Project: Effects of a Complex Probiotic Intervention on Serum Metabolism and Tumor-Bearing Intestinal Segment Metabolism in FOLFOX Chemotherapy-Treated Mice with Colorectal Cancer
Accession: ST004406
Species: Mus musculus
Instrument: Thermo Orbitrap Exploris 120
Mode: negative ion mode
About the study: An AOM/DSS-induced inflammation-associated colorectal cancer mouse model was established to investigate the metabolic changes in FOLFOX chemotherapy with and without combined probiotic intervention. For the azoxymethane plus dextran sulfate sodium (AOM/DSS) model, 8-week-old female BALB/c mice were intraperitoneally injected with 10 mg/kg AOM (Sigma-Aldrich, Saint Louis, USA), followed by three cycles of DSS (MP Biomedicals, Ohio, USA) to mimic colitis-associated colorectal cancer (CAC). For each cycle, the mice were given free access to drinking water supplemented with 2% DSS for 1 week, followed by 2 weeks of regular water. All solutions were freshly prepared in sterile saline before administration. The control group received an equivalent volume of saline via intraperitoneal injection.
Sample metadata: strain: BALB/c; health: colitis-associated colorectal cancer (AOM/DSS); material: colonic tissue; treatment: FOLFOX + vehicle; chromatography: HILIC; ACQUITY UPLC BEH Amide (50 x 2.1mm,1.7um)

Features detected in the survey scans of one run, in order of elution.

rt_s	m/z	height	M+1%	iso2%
118	368.045	1.5e5	-	-
118	189.055	1.5e5	-	-
118	474.259	1.4e5	-	-
118	343.048	1.1e5	-	-
119	553.227	1.0e6	-	-
119	145.050	9.7e5	-	-
119	515.271	8.4e5	-	-
119	534.279	4.6e5	-	-
119	550.253	3.7e5	-	-
119	122.024	2.6e5	-	-
119	275.057	2.5e5	-	-
119	249.078	2.4e5	-	-
119	638.204	2.0e5	-	-
119	254.032	1.3e5	-	-
119	425.982	9.4e4	-	-
119	233.154	7.3e4	-	-
120	450.261	6.9e5	-	-
120	99.008	3.6e5	-	-
120	549.290	2.6e5	-	-
120	468.975	1.2e5	-	-
120	359.025	1.2e5	-	-
120	256.019	1.1e5	-	-
120	173.989	8.8e4	-	-
120	92.025	8.4e4	-	-
120	236.984	7.3e4	-	-
120	82.954	7.2e4	-	-
120	225.036	7.0e4	-	-
120	453.001	2.7e5	-	-
120	249.987	2.1e5	-	-
120	450.026	2.1e5	-	-
120	234.009	1.8e5	-	-
120	437.027	1.7e5	-	-
120	431.078	1.3e5	-	-
120	537.979	1.0e5	-	-
120	466.001	8.3e4	-	-
121	493.303	2.2e5	-	-
121	97.040	8.3e4	-	-
121	409.084	7.3e4	-	-
122	434.053	1.4e5	-	-
122	166.014	7.6e4	-	-
122	157.994	7.6e4	-	-
122	237.007	7.1e4	-	-
122	160.935	6.9e4	-	-
122	135.920	1.3e5	-	-
122	313.038	1.2e5	-	-
122	329.014	1.0e5	-	-
122	553.953	7.9e4	-	-
123	155.009	7.3e5	-	-
123	111.020	5.7e5	-	-
123	225.926	4.1e5	-	-
123	239.987	2.1e5	-	-
123	196.047	1.3e5	-	-
123	193.025	8.3e4	-	-
123	325.201	7.1e4	-	-
123	195.932	6.8e4	-	-
124	119.947	4.3e5	-	-
124	370.230	2.1e5	-	-
124	121.944	1.4e5	-	-
124	213.016	1.0e5	-	-
125	172.957	1.5e5	-	-
125	243.898	1.5e5	-	-
125	231.943	1.1e5	-	-
125	98.020	8.2e4	-	-
125	131.071	7.6e4	-	-
125	201.057	4.0e5	-	-
125	104.043	2.6e5	-	-
125	433.845	8.9e4	-	-
125	164.937	7.4e4	-	-
125	98.028	7.1e4	-	-
125	417.871	6.8e4	-	-
126	151.061	7.7e5	-	-
126	189.040	7.7e5	-	-
126	241.119	9.2e4	-	-
126	143.046	7.7e4	-	-
126	147.962	6.9e4	-	-
127	233.077	2.2e5	-	-
127	269.054	2.2e5	-	-
127	116.972	1.0e5	-	-
127	467.300	9.4e4	-	-
127	387.031	7.6e4	-	-
127	132.012	6.7e4	-	-
127	369.227	1.0e6	-	-
127	407.279	7.7e5	26	-
127	291.044	3.4e5	-	-
127	244.896	1.6e5	-	-
127	204.012	1.3e5	-	-
127	451.230	7.4e4	-	-
128	142.975	2.6e5	-	-
129	247.042	5.0e5	-	-
129	222.951	4.9e5	-	-
129	184.047	2.0e5	-	-
129	101.980	1.9e5	-	-
129	183.001	8.3e4	-	-
130	162.939	8.6e5	-	-
130	206.974	4.8e5	13	16
130	188.971	2.0e5	-	-
130	172.994	1.5e5	-	-
130	128.959	8.5e4	-	-
130	187.009	4.7e5	11	14
130	352.077	3.7e5	17	-
130	289.082	1.6e5	-	-
130	227.082	1.4e5	-	-
130	205.961	1.1e5	-	-
130	148.970	1.0e5	-	-
130	129.975	9.4e4	-	-
131	202.987	6.2e5	-	-
131	201.124	3.2e5	-	-
131	201.057	1.9e5	-	-
132	127.001	7.5e5	-	-
132	129.030	3.3e5	-	-
132	288.083	2.5e5	-	-
132	231.134	1.7e5	-	-
132	284.061	1.3e5	-	-
133	306.057	6.9e5	9	-
133	302.098	6.4e5	-	-
133	328.039	5.8e5	8	-
133	305.073	5.5e5	-	-
133	251.103	5.0e5	-	-
133	306.069	2.6e5	-	-
133	422.058	2.4e5	-	-
133	278.054	2.0e5	-	-
133	157.025	1.9e5	-	-
133	344.013	1.8e5	-	-
133	322.044	1.6e5	-	-
133	153.030	1.5e5	-	-
133	324.080	1.5e5	-	-
133	305.056	1.4e5	-	-
133	303.094	1.4e5	-	-
133	340.054	1.3e5	-	-
133	406.084	1.3e5	-	-
133	240.046	1.1e5	-	-
133	98.020	1.0e5	-	-
133	325.064	1.0e5	-	-
133	340.068	9.1e4	-	-
133	319.069	8.0e4	-	-
133	258.046	7.0e4	-	-
133	438.031	8.8e4	-	-
133	142.050	8.8e4	-	-
134	167.013	3.4e5	-	-
135	126.019	3.4e5	-	-
135	229.007	2.4e5	-	-
137	143.991	6.2e5	-	-
137	172.097	1.9e5	-	-
137	159.965	1.7e5	-	-
137	394.161	1.1e5	-	-
138	484.932	1.0e5	-	-
138	98.029	1.0e5	-	-
138	249.090	1.0e5	-	-
138	192.958	7.8e4	-	-
138	363.905	7.1e4	-	-
138	386.957	6.8e4	-	-
139	180.027	1.3e5	-	-
139	468.957	1.0e5	-	-
139	572.298	7.6e4	-	-
139	304.954	7.5e4	-	-
139	402.931	6.8e4	-	-
140	256.058	5.8e5	10	37
140	220.082	3.0e5	-	-
140	568.266	1.9e5	-	-
140	280.103	1.3e5	-	-
140	231.134	1.1e5	-	-
140	251.103	1.0e5	-	-
140	256.012	9.1e4	-	-
140	100.040	6.9e4	-	-
141	174.067	3.8e5	-	-
141	215.027	3.2e5	-	-
141	544.266	3.0e5	-	-
141	119.034	2.9e5	-	-
141	242.051	1.8e5	-	-
141	212.053	1.7e5	-	-
141	272.062	1.2e5	-	-
141	288.039	1.2e5	-	-
141	228.027	1.1e5	-	-
141	231.002	9.2e4	-	-
141	275.035	7.5e4	-	-
142	704.264	3.3e5	-	-
142	522.282	3.3e5	30	-
142	701.290	3.0e5	-	-
142	114.936	7.4e4	-	-
142	285.093	7.6e5	7	-
142	222.097	3.3e5	-	-
142	314.064	2.5e5	-	-
142	236.078	2.0e5	-	-
142	520.266	1.4e5	-	-
142	258.074	8.2e4	-	-
143	597.302	5.8e5	-	-
143	495.271	2.8e5	24	-
143	212.023	1.1e5	-	-
144	229.032	3.6e5	-	-
144	99.006	3.0e5	-	-
144	251.078	1.3e5	-	-
144	266.988	1.1e5	-	-
144	251.014	4.7e5	-	-
144	225.055	1.6e5	-	-
144	341.004	6.9e4	-	-
145	524.298	7.3e5	26	-
145	267.993	3.4e5	-	-
145	140.010	1.7e5	-	-
145	368.944	1.2e5	-	-
145	283.966	1.1e5	-	-
145	150.015	1.1e5	-	-
145	171.997	1.0e5	-	-
145	546.280	8.1e4	-	-
145	352.970	7.5e4	-	-
146	286.002	2.4e5	20	-
146	301.979	2.1e5	-	-
146	396.981	1.6e5	-	-
146	481.957	1.3e5	-	-
146	368.005	1.3e5	-	-
146	441.016	8.7e4	-	-
146	265.929	7.2e4	-	-
147	236.991	2.7e5	-	-
147	381.006	2.6e5	19	-
147	365.030	1.9e5	-	-
147	383.981	1.9e5	-	-
147	463.008	1.5e5	-	-
147	465.983	1.4e5	28	-
147	478.983	1.3e5	-	-
147	399.956	1.2e5	-	-
147	361.988	1.0e5	-	-
147	443.991	8.2e4	-	-
147	497.932	7.4e4	-	-
147	203.999	5.8e5	-	-
147	201.087	1.3e5	-	-
148	597.303	3.8e5	-	-
148	154.947	1.2e5	-	-
148	205.997	8.4e4	-	-
149	246.074	1.0e6	12	-
149	306.082	9.1e5	22	12
149	262.048	5.2e5	14	-
149	388.085	3.3e5	27	-
149	309.057	3.3e5	-	-
149	407.035	1.9e5	-	-
149	391.059	1.9e5	-	-
149	201.124	1.6e5	-	-
149	486.063	1.5e5	-	-
149	411.139	1.5e5	-	-
149	489.038	1.4e5	-	-
149	160.036	1.4e5	-	-
149	204.063	1.3e5	-	-
149	502.038	1.3e5	-	-
149	470.088	1.1e5	-	-
149	505.013	9.5e4	-	-
149	312.031	8.1e4	-	-
149	423.009	7.8e4	-	-
149	322.060	5.4e5	14	-
149	249.048	5.3e5	11	-
149	147.045	4.2e5	-	-
149	404.061	3.2e5	22	-
149	383.034	2.0e5	-	-
149	265.023	1.7e5	-	-
149	146.045	1.5e5	-	-
149	462.063	1.2e5	-	-
149	420.036	1.2e5	-	-
149	325.035	1.2e5	-	-
149	328.077	1.0e5	-	-
149	351.131	9.1e4	-	-
149	344.050	7.2e4	-	-
149	571.040	7.0e4	-	-
150	571.287	5.0e5	-	-
150	345.079	4.3e5	-	-
150	364.086	3.8e5	-	-
150	367.060	2.7e5	-	-
150	380.060	2.2e5	-	-
151	267.025	5.0e5	-	-
151	206.045	3.7e5	-	-
151	217.118	2.9e5	-	-
151	162.055	2.0e5	-	-
151	112.040	1.6e5	-	-
151	269.248	1.2e5	-	-
151	377.155	1.1e5	-	-
151	187.108	6.1e5	-	-
151	228.063	4.7e5	-	-
151	370.077	3.4e5	-	-
151	158.048	2.1e5	-	-
151	343.171	2.0e5	-	-
151	292.129	1.7e5	-	-
151	283.163	1.6e5	-	-
151	294.178	1.6e5	-	-
151	299.136	1.3e5	-	-
151	357.075	1.3e5	-	-
151	170.079	1.2e5	-	-
151	443.114	1.1e5	-	-
151	240.098	1.1e5	-	-
151	131.084	1.1e5	-	-
151	138.987	1.1e5	-	-
151	215.108	1.0e5	-	-
151	291.050	9.9e4	-	-
151	236.105	9.7e4	-	-
151	242.175	9.4e4	-	-
151	336.061	9.1e4	-	-
151	303.094	8.3e4	-	-
151	172.061	7.7e4	-	-
151	294.092	7.7e4	-	-
151	311.072	7.6e4	-	-
151	349.099	7.3e4	-	-
151	352.211	7.0e4	-	-
151	430.087	7.0e4	-	-
151	161.009	6.9e4	-	-
152	288.075	7.5e5	18	-
152	266.041	5.3e5	15	-
152	237.972	5.0e5	-	-
152	354.101	2.8e5	26	-
152	234.998	2.4e5	-	-
152	215.064	2.3e5	-	-
152	253.946	2.3e5	-	-
152	275.072	2.0e5	-	-
152	221.092	1.9e5	-	-
152	158.082	1.9e5	-	-
152	289.103	1.6e5	-	-
152	224.067	1.5e5	-	-
152	85.029	1.4e5	-	-
152	373.051	1.3e5	-	-
152	275.117	1.2e5	-	-
152	234.986	1.2e5	-	-
152	386.052	1.0e5	-	-
152	270.057	1.0e5	-	-
152	227.066	9.7e4	-	-
152	250.972	8.9e4	-	-
152	455.053	8.8e4	-	-
152	273.065	8.8e4	-	-
152	291.094	8.3e4	-	-
152	436.103	8.2e4	-	-
152	306.048	7.1e4	-	-
152	194.905	6.9e4	-	-
153	452.078	1.3e5	-	-
153	468.054	8.3e4	-	-
153	302.054	6.7e4	-	-
153	322.076	7.2e5	-	-
153	254.079	2.0e5	-	-
153	321.079	1.7e5	-	-
153	262.954	1.4e5	-	-
153	385.070	1.2e5	-	-
153	278.928	9.2e4	-	-
154	437.212	7.3e5	-	-
154	253.216	7.3e5	19	-
154	303.080	6.7e5	-	-
154	300.105	6.7e5	-	-
154	319.054	2.8e5	-	-
154	316.079	2.6e5	-	-
154	256.058	2.5e5	-	-
154	300.093	1.6e5	-	-
154	376.091	9.8e4	-	-
154	267.232	9.3e4	-	-
154	176.980	7.8e4	-	-
154	146.082	7.1e4	-	-
155	284.267	4.5e5	-	-
155	439.191	1.7e5	-	-
155	285.093	1.4e5	-	-
155	392.118	1.2e5	-	-
155	181.008	9.4e4	-	-
155	428.176	8.4e4	-	-
155	481.202	8.0e4	-	-
155	205.000	7.2e4	-	-
155	305.238	6.9e4	-	-
155	126.019	3.6e5	-	-
155	278.113	3.3e5	-	-
155	102.056	1.6e5	-	-
155	179.066	1.3e5	-	-
155	241.046	1.1e5	-	-
155	113.035	1.0e5	-	-
156	144.030	5.3e5	-	-
156	344.134	2.7e5	-	-
156	385.160	1.8e5	-	-
156	210.016	1.6e5	-	-
156	199.058	1.2e5	-	-
156	357.060	9.8e4	-	-
156	155.046	9.0e4	-	-
156	235.075	7.7e4	-	-
156	384.197	7.6e4	-	-
157	228.083	8.2e5	-	-
157	155.020	5.8e5	-	-
157	179.055	5.7e5	-	-
157	244.082	5.7e5	-	-
157	278.087	5.5e5	12	-
157	225.108	5.0e5	-	-
157	252.062	4.6e5	-	-
157	262.092	4.3e5	-	-
157	188.082	3.7e5	-	-
157	119.034	3.0e5	-	-
157	260.077	2.0e5	-	-
157	209.066	1.8e5	-	-
157	208.118	1.8e5	-	-
157	327.191	1.6e5	-	-
157	281.013	1.4e5	-	-
157	174.067	1.2e5	-	-
157	427.170	1.2e5	-	-
157	307.098	1.2e5	-	-
157	227.139	1.1e5	-	-
157	198.089	9.6e4	-	-
157	159.029	9.5e4	-	-
157	304.124	8.8e4	-	-
157	251.078	7.9e4	-	-
157	367.104	7.6e4	-	-
157	293.207	6.2e5	14	-
157	103.003	3.0e5	-	-
157	337.043	1.4e5	-	-
158	348.126	7.5e5	-	-
158	467.185	4.2e5	-	-
158	96.020	4.0e5	-	-
